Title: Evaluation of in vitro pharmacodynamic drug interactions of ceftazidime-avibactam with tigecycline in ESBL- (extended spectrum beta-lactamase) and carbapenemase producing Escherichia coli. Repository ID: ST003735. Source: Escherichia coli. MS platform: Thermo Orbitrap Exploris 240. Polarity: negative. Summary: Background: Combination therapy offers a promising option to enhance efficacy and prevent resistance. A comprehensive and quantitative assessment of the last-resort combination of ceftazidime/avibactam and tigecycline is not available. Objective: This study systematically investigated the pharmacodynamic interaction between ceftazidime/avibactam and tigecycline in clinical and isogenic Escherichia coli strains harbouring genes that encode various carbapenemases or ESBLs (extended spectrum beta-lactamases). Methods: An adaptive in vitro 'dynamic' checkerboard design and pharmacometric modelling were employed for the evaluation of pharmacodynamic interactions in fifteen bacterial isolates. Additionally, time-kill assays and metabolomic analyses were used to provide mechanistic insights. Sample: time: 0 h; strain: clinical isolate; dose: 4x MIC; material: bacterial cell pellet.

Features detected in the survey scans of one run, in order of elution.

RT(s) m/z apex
53 242.1763 1.1e6
53 483.2732 1.0e6
53 213.1497 6.9e5
53 209.1548 6.6e5
53 520.3047 5.8e5
53 700.4918 4.8e5
53 155.1079 4.7e5
53 464.2785 4.6e5
53 424.2477 3.8e5
53 658.4451 3.8e5
53 342.2402 3.7e5
53 674.4760 3.5e5
53 494.2889 3.3e5
53 79.3906 3.0e5
53 165.0228 2.5e5
53 186.1138 2.2e5
53 173.1184 2.1e5
53 215.1654 2.1e5
53 185.1185 1.8e5
53 648.4604 1.3e5
53 354.2039 1.2e5
53 271.1665 1.2e5
53 476.2782 1.1e5
53 219.1029 1.1e5
53 79.5021 1.1e5
53 271.1553 9.7e4
53 243.1604 9.6e4
53 276.1436 9.1e4
54 634.4453 1.1e6
54 76.4999 1.0e6
54 632.4294 7.9e5
54 704.4870 3.7e5
54 691.5110 3.3e5
54 730.5027 3.3e5
54 758.5334 2.8e5
54 76.6114 2.8e5
54 732.5180 2.3e5
54 306.0767 1.8e5
54 606.4140 1.7e5
54 676.4926 1.6e5
54 251.0594 1.5e5
54 378.2171 1.5e5
54 76.2760 1.5e5
54 76.4992 1.5e5
54 676.4552 1.2e5
54 313.0996 1.1e5
54 277.1229 1.0e5
54 730.5391 1.8e5
54 259.1089 1.7e5
54 73.3853 9.4e4
54 73.6093 8.9e4
54 199.1089 8.3e4
55 191.0199 2.5e5
55 691.4995 2.1e5
55 79.6145 1.9e5
55 135.8948 1.5e5
55 390.1807 1.4e5
55 79.7260 7.8e4
56 155.0019 8.4e5
56 721.4997 7.0e5
56 201.0257 3.5e5
56 692.5137 9.3e4
56 133.0144 1.3e5
56 96.9698 9.0e4
56 745.5586 9.0e4
57 61.0181 2.2e6
57 102.0561 1.0e5
57 129.0559 3.5e5
57 376.1651 3.3e5
57 156.9910 2.3e5
57 169.0984 1.8e5
57 378.1621 1.1e5
57 127.0014 1.1e5
58 61.9884 1.3e6
58 134.8948 1.3e6
58 340.1881 3.5e5
58 243.1715 1.5e5
59 141.0171 1.0e6
59 249.1358 4.6e5
61 61.9884 1.5e6
62 403.1841 1.1e5
65 136.8918 3.8e5
65 135.8949 1.7e5
65 158.9393 9.0e4
66 132.9003 8.5e4
66 65.0146 5.6e5
67 61.0182 2.0e6
68 173.8293 2.0e5
69 65.0146 4.3e5
70 169.8340 1.6e6
70 167.8369 1.5e6
70 171.8321 6.0e5
71 83.0252 7.5e5
71 136.8634 1.3e5
71 338.1977 1.1e5
72 204.9350 9.0e4
72 83.0252 1.4e6
72 155.0019 7.5e5
72 131.0364 1.3e5
74 116.9287 6.8e5
